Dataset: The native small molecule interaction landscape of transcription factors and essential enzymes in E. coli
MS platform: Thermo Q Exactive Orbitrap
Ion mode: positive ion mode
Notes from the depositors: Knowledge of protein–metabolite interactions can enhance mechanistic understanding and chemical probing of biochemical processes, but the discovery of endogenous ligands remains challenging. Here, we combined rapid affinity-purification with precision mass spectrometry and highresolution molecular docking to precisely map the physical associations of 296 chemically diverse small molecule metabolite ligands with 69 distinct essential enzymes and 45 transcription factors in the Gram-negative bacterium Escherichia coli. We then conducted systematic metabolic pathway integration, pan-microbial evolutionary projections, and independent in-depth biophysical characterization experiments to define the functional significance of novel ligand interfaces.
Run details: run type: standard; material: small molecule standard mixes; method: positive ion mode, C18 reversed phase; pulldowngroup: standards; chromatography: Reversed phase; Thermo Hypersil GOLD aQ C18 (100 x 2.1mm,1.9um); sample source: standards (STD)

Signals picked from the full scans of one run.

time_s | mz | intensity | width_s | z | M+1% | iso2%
368 | 421.180 | 1.8e5 | 6 | - | - | -
368 | 385.203 | 1.7e5 | 6 | - | - | -
368 | 684.613 | 1.6e5 | 6 | 1 | 44 | -
368 | 415.237 | 1.6e5 | 6 | - | - | -
368 | 378.266 | 1.4e5 | 7 | - | - | -
368 | 351.251 | 1.4e5 | 12 | - | - | -
368 | 393.278 | 1.3e5 | 8 | - | - | -
368 | 373.311 | 1.2e5 | 8 | - | - | -
368 | 221.226 | 1.1e5 | 5 | - | - | -
368 | 367.227 | 1.1e5 | 7 | - | - | -
368 | 397.273 | 1.1e5 | 8 | - | - | -
368 | 716.553 | 1.0e5 | 14 | 1 | 41 | -
368 | 423.269 | 9.9e4 | 7 | - | - | -
368 | 159.699 | 9.5e4 | 6 | - | - | -
368 | 529.178 | 9.5e4 | 5 | - | - | -
368 | 399.259 | 9.3e4 | 5 | - | - | -
368 | 388.322 | 8.3e4 | 7 | - | - | -
368 | 444.217 | 7.8e4 | 8 | - | - | -
368 | 423.177 | 7.5e4 | 5 | - | - | -
368 | 429.214 | 6.9e4 | 7 | - | - | -
368 | 337.292 | 6.6e4 | 6 | - | - | -
368 | 422.273 | 6.0e4 | 5 | - | - | -
368 | 430.213 | 5.9e4 | 5 | - | - | -
368 | 356.285 | 5.6e4 | 9 | - | - | -
368 | 435.205 | 5.6e4 | 4 | - | - | -
368 | 411.290 | 5.4e4 | 40 | - | - | -
368 | 453.191 | 5.1e4 | 5 | - | - | -
368 | 387.227 | 5.0e4 | 5 | - | - | -
368 | 425.267 | 5.0e4 | 5 | - | - | -
368 | 273.221 | 4.9e4 | 21 | - | - | -
368 | 367.245 | 4.7e4 | 12 | - | - | -
368 | 421.368 | 4.5e4 | 43 | - | - | -
368 | 437.286 | 4.1e4 | 6 | - | - | -
368 | 165.164 | 3.7e4 | 11 | - | - | -
368 | 301.216 | 3.6e4 | 6 | - | - | -
368 | 365.304 | 3.2e4 | 39 | - | - | -
368 | 407.351 | 3.1e4 | 12 | - | - | -
369 | 413.324 | 2.5e5 | 12 | 1 | 24 | -
369 | 408.368 | 2.2e5 | 11 | 1 | 24 | -
369 | 501.376 | 1.9e5 | 10 | 1 | 32 | -
369 | 369.298 | 1.8e5 | 16 | 1 | 31 | 81
369 | 391.342 | 1.3e5 | 15 | - | - | -
369 | 423.383 | 6.9e4 | 10 | - | - | -
369 | 364.342 | 6.3e4 | 12 | - | - | -
369 | 760.579 | 6.3e4 | 11 | - | - | -
369 | 589.428 | 6.0e4 | 11 | - | - | -
369 | 369.242 | 5.5e4 | 5 | - | - | -
369 | 633.455 | 5.0e4 | 8 | - | - | -
369 | 479.394 | 4.8e4 | 7 | - | - | -
369 | 285.279 | 3.2e4 | 6 | - | - | -
369 | 337.309 | 2.6e4 | 9 | - | - | -
370 | 325.272 | 2.6e5 | 5 | - | - | -
370 | 304.261 | 2.5e5 | 10 | 1 | 22 | -
370 | 265.253 | 1.8e5 | 51 | 1 | 18 | -
370 | 247.242 | 9.5e4 | 16 | - | - | -
370 | 205.123 | 3.3e4 | 23 | - | - | -
371 | 628.195 | 9.5e4 | 5 | - | - | -
371 | 435.368 | 8.3e4 | 13 | - | - | -
371 | 303.289 | 7.6e4 | 10 | - | - | -
371 | 372.301 | 3.6e4 | 26 | - | - | -
371 | 205.195 | 3.3e4 | 7 | - | - | -
371 | 180.102 | 2.9e4 | 22 | - | - | -
372 | 395.295 | 1.7e5 | 68 | - | - | -
372 | 403.282 | 1.6e5 | 6 | - | - | -
372 | 295.263 | 5.0e4 | 81 | - | - | -
372 | 433.316 | 3.1e4 | 13 | - | - | -
372 | 289.252 | 2.9e4 | 8 | - | - | -
372 | 265.105 | 2.9e4 | 7 | - | - | -
372 | 303.309 | 2.5e4 | 8 | - | - | -
373 | 424.310 | 6.7e4 | 10 | - | - | -
373 | 441.319 | 6.4e4 | 78 | - | - | -
373 | 407.279 | 3.4e4 | 4 | - | - | -
373 | 443.299 | 3.0e4 | 33 | - | - | -
373 | 451.247 | 2.9e4 | 7 | - | - | -
373 | 283.116 | 2.8e4 | 13 | - | - | -
373 | 290.160 | 2.8e4 | 15 | - | - | -
374 | 357.299 | 4.5e4 | 14 | - | - | -
374 | 339.288 | 4.5e4 | 25 | - | - | -
375 | 324.280 | 1.4e5 | 77 | - | - | -
375 | 273.258 | 7.0e4 | 5 | - | - | -
376 | 417.337 | 4.3e4 | 7 | - | - | -
376 | 347.315 | 3.9e4 | 15 | - | - | -
376 | 449.361 | 3.7e4 | 12 | - | - | -
376 | 233.154 | 2.9e4 | 12 | - | - | -
377 | 297.279 | 1.3e5 | 52 | - | - | -
377 | 285.298 | 3.7e4 | 7 | - | - | -
378 | 493.953 | 5.4e4 | 4 | - | - | -
378 | 337.272 | 5.1e4 | 119 | - | - | -
378 | 250.188 | 3.5e4 | 16 | - | - | -
378 | 349.182 | 2.8e4 | 7 | - | - | -
378 | 285.279 | 2.7e4 | 7 | - | - | -
379 | 363.252 | 3.1e4 | 10 | - | - | -
379 | 531.387 | 3.0e4 | 9 | - | - | -
379 | 305.157 | 2.7e4 | 10 | - | - | -
380 | 269.175 | 2.7e4 | 6 | - | - | -
381 | 374.363 | 7.6e4 | 11 | - | - | -
381 | 372.347 | 3.6e4 | 5 | - | - | -
381 | 554.443 | 2.7e4 | 4 | - | - | -
382 | 367.282 | 1.1e5 | 12 | - | - | -
382 | 568.192 | 8.7e4 | 6 | - | - | -
382 | 476.322 | 6.7e4 | 5 | - | - | -
382 | 519.140 | 5.9e4 | 15 | - | - | -
382 | 481.425 | 4.0e4 | 15 | - | - | -
382 | 211.094 | 3.0e4 | 12 | - | - | -
382 | 268.154 | 3.0e4 | 16 | - | - | -
382 | 269.284 | 2.6e4 | 11 | - | - | -
384 | 358.368 | 2.7e5 | 13 | 1 | 24 | -
384 | 327.289 | 2.6e5 | 53 | - | - | -
384 | 483.134 | 2.3e5 | 5 | 1 | 36 | -
384 | 384.348 | 1.5e5 | 6 | - | - | -
384 | 281.051 | 1.5e5 | 8 | - | - | -
384 | 239.095 | 7.6e4 | 4 | - | - | -
384 | 321.316 | 6.9e4 | 8 | - | - | -
384 | 362.926 | 5.8e4 | 12 | - | - | -
384 | 297.046 | 4.2e4 | 5 | - | - | -
384 | 299.079 | 3.5e4 | 5 | - | - | -
385 | 489.313 | 6.0e4 | 6 | - | - | -
385 | 177.127 | 3.4e4 | 13 | - | - | -
385 | 327.309 | 3.3e4 | 13 | - | - | -
385 | 445.243 | 2.8e4 | 6 | - | - | -
386 | 315.232 | 1.8e5 | 6 | - | - | -
386 | 309.327 | 5.1e4 | 13 | - | - | -
387 | 328.321 | 7.0e4 | 7 | - | - | -
387 | 226.180 | 4.1e4 | 149 | - | - | -
388 | 383.296 | 6.3e4 | 79 | - | - | -
388 | 314.342 | 6.1e4 | 12 | - | - | -
388 | 416.204 | 5.0e4 | 4 | - | - | -
388 | 399.251 | 5.0e4 | 4 | - | - | -
388 | 377.268 | 4.1e4 | 9 | - | - | -
388 | 265.143 | 3.5e4 | 17 | - | - | -
388 | 415.321 | 3.3e4 | 7 | - | - | -
389 | 357.318 | 1.4e5 | 36 | - | - | -
389 | 368.334 | 1.4e5 | 63 | - | - | -
389 | 375.220 | 1.3e5 | 7 | - | - | -
389 | 301.211 | 1.3e5 | 6 | - | - | -
389 | 313.205 | 1.3e5 | 5 | - | - | -
389 | 389.181 | 1.1e5 | 6 | - | - | -
389 | 309.152 | 1.1e5 | 6 | - | - | -
389 | 379.154 | 1.1e5 | 9 | - | - | -
389 | 315.163 | 9.8e4 | 5 | - | - | -
389 | 327.182 | 9.1e4 | 8 | - | - | -
389 | 374.212 | 8.7e4 | 5 | - | - | -
389 | 309.172 | 8.5e4 | 7 | - | - | -
389 | 295.195 | 7.9e4 | 4 | - | - | -
389 | 310.170 | 7.3e4 | 6 | - | - | -
389 | 439.320 | 7.3e4 | 83 | - | - | -
389 | 293.246 | 7.2e4 | 11 | - | - | -
389 | 416.224 | 6.3e4 | 4 | - | - | -
389 | 341.198 | 5.4e4 | 7 | - | - | -
389 | 397.243 | 5.3e4 | 4 | - | - | -
389 | 391.182 | 4.9e4 | 4 | - | - | -
389 | 347.188 | 4.7e4 | 11 | - | - | -
389 | 228.196 | 4.1e4 | 12 | - | - | -
389 | 328.180 | 4.0e4 | 4 | - | - | -
389 | 341.323 | 3.6e4 | 5 | - | - | -
389 | 291.194 | 3.4e4 | 11 | - | - | -
389 | 363.325 | 3.3e4 | 41 | - | - | -
389 | 425.344 | 3.2e4 | 17 | - | - | -
390 | 356.306 | 1.0e5 | 68 | - | - | -
390 | 702.214 | 7.7e4 | 4 | - | - | -
390 | 455.335 | 4.4e4 | 13 | - | - | -
390 | 160.990 | 3.3e4 | 7 | - | - | -
390 | 425.324 | 3.2e4 | 21 | - | - | -
391 | 447.381 | 8.5e4 | 10 | - | - | -
391 | 539.290 | 7.0e4 | 4 | - | - | -
391 | 245.100 | 2.9e4 | 8 | - | - | -
392 | 395.388 | 1.9e5 | 10 | 1 | 30 | -
392 | 363.308 | 1.6e5 | 52 | - | - | -
392 | 417.370 | 4.4e4 | 7 | - | - | -
393 | 562.165 | 2.0e5 | 5 | - | - | -
393 | 477.392 | 7.0e4 | 12 | - | - | -
393 | 431.262 | 4.0e4 | 26 | - | - | -
393 | 209.078 | 3.1e4 | 15 | - | - | -
394 | 337.182 | 1.5e5 | 6 | - | - | -
394 | 451.327 | 1.2e5 | 54 | - | - | -
394 | 423.296 | 4.5e4 | 35 | - | - | -
394 | 443.227 | 4.1e4 | 57 | - | - | -
395 | 355.192 | 5.6e4 | 7 | - | - | -
395 | 293.283 | 4.6e4 | 9 | - | - | -
395 | 321.278 | 4.6e4 | 104 | - | - | -
395 | 337.309 | 4.3e4 | 37 | - | - | -
395 | 233.154 | 4.2e4 | 22 | - | - | -
396 | 669.475 | 1.3e5 | 5 | - | - | -
396 | 416.353 | 1.3e5 | 5 | - | - | -
396 | 740.676 | 1.1e5 | 5 | - | - | -
396 | 397.271 | 8.4e4 | 10 | - | - | -
396 | 726.660 | 7.9e4 | 4 | - | - | -
397 | 449.211 | 2.8e5 | 6 | 1 | 22 | 32
397 | 385.312 | 2.5e5 | 7 | - | - | -
397 | 413.235 | 2.3e5 | 5 | - | - | -
397 | 406.297 | 2.0e5 | 7 | - | - | -
397 | 443.268 | 2.0e5 | 7 | - | - | -
397 | 366.288 | 2.0e5 | 51 | - | - | -
397 | 421.309 | 1.9e5 | 7 | 1 | 31 | -
397 | 425.305 | 1.7e5 | 13 | 1 | 45 | -
397 | 674.287 | 1.6e5 | 7 | - | - | -
397 | 249.258 | 1.6e5 | 7 | - | - | -
397 | 401.342 | 1.5e5 | 8 | - | - | -
397 | 451.301 | 1.2e5 | 8 | 1 | 38 | 53
397 | 448.343 | 1.2e5 | 6 | - | - | -
